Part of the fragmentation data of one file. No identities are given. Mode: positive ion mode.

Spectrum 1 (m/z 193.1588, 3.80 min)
193.159 / 100%

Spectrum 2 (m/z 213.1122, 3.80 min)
213.112 / 100%

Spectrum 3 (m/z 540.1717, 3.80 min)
539.174 / 3%, 540.172 / 100%

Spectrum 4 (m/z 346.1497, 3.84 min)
346.150 / 100%

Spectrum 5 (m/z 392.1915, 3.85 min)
392.191 / 100%

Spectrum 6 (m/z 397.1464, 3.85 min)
397.147 / 100%

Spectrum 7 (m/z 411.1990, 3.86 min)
411.199 / 100%

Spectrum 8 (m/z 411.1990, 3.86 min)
74.065 / 1%, 136.152 / 1%, 150.085 / 1%, 314.900 / 1%, 358.425 / 2%, 411.199 / 100%

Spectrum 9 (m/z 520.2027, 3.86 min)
520.203 / 100%

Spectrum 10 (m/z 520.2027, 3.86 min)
57.071 / 7%, 97.029 / 100%, 193.050 / 3%, 217.107 / 9%, 331.139 / 22%, 349.149 / 4%

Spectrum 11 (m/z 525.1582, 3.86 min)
525.158 / 100%

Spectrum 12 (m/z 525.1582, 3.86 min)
65.958 / 4%, 365.971 / 5%, 371.132 / 5%, 429.761 / 5%, 473.471 / 5%, 525.157 / 100%

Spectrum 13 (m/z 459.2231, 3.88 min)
459.223 / 100%

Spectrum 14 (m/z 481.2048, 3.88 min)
481.205 / 100%

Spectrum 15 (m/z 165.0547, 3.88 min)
161.060 / 6%, 165.055 / 100%

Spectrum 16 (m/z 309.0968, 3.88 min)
309.097 / 100%

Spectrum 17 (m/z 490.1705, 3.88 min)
490.171 / 100%

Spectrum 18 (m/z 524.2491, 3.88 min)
524.249 / 100%

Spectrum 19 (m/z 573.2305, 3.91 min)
573.230 / 100%

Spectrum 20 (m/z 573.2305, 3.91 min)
160.007 / 12%, 218.922 / 12%, 326.289 / 14%, 466.411 / 15%, 573.223 / 100%

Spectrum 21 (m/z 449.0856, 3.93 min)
449.086 / 100%

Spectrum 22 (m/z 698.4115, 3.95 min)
698.412 / 100%

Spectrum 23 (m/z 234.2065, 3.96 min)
234.207 / 100%

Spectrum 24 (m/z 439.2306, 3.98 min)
439.231 / 100%

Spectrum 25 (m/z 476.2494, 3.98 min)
476.249 / 100%

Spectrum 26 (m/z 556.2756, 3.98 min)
555.276 / 3%, 556.276 / 100%

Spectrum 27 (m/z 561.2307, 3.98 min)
561.231 / 100%

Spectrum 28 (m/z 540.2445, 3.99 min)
540.244 / 100%

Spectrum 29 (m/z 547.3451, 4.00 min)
547.345 / 100%

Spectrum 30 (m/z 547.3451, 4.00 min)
329.750 / 3%, 547.345 / 100%

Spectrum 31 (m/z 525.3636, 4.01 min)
525.364 / 100%

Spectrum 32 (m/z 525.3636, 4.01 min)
81.070 / 100%, 83.086 / 31%, 93.071 / 35%, 95.086 / 71%, 107.086 / 44%, 109.101 / 37%, 123.117 / 44%, 137.132 / 43%, 153.127 / 33%, 291.268 / 55%, 309.279 / 45%, 327.290 / 79%, 491.191 / 32%, 519.145 / 31%

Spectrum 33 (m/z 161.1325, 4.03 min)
161.133 / 100%

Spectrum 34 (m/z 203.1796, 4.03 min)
203.180 / 100%

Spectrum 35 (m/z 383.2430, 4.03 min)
383.243 / 100%

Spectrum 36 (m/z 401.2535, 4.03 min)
401.253 / 100%

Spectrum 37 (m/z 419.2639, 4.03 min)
419.264 / 100%

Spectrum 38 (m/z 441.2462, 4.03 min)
441.246 / 100%

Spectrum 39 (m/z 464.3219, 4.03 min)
464.322 / 100%

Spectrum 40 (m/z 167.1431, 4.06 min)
163.148 / 6%, 167.143 / 100%

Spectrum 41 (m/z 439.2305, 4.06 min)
439.231 / 100%

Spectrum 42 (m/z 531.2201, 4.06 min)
531.220 / 100%

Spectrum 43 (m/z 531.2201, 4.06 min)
59.022 / 2%, 59.025 / 5%, 62.919 / 1%, 142.877 / 1%, 245.117 / 1%, 350.135 / 2%, 390.185 / 1%, 531.221 / 100%

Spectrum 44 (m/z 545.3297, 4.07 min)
545.330 / 100%

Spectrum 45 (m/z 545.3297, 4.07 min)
130.994 / 3%, 368.950 / 3%, 501.885 / 3%, 545.330 / 100%

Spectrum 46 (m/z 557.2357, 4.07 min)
557.236 / 100%

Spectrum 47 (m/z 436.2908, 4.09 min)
436.291 / 100%

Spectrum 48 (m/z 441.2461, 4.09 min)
441.246 / 100%

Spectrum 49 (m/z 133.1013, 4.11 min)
133.101 / 100%

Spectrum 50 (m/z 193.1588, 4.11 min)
193.159 / 100%

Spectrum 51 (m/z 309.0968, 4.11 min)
309.097 / 100%

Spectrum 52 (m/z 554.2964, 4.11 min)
554.296 / 100%

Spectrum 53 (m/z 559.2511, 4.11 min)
559.252 / 100%

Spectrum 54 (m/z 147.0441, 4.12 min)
147.044 / 100%

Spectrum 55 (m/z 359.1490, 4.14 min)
359.149 / 100%

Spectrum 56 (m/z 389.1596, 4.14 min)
389.160 / 100%

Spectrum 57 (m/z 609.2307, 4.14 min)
609.231 / 100%

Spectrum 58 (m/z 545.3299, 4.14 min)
545.330 / 100%

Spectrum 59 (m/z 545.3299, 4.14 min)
136.134 / 3%, 163.906 / 2%, 196.150 / 2%, 270.733 / 2%, 276.200 / 3%, 449.092 / 3%, 545.330 / 100%

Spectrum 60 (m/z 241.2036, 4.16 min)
239.201 / 27%, 241.204 / 100%
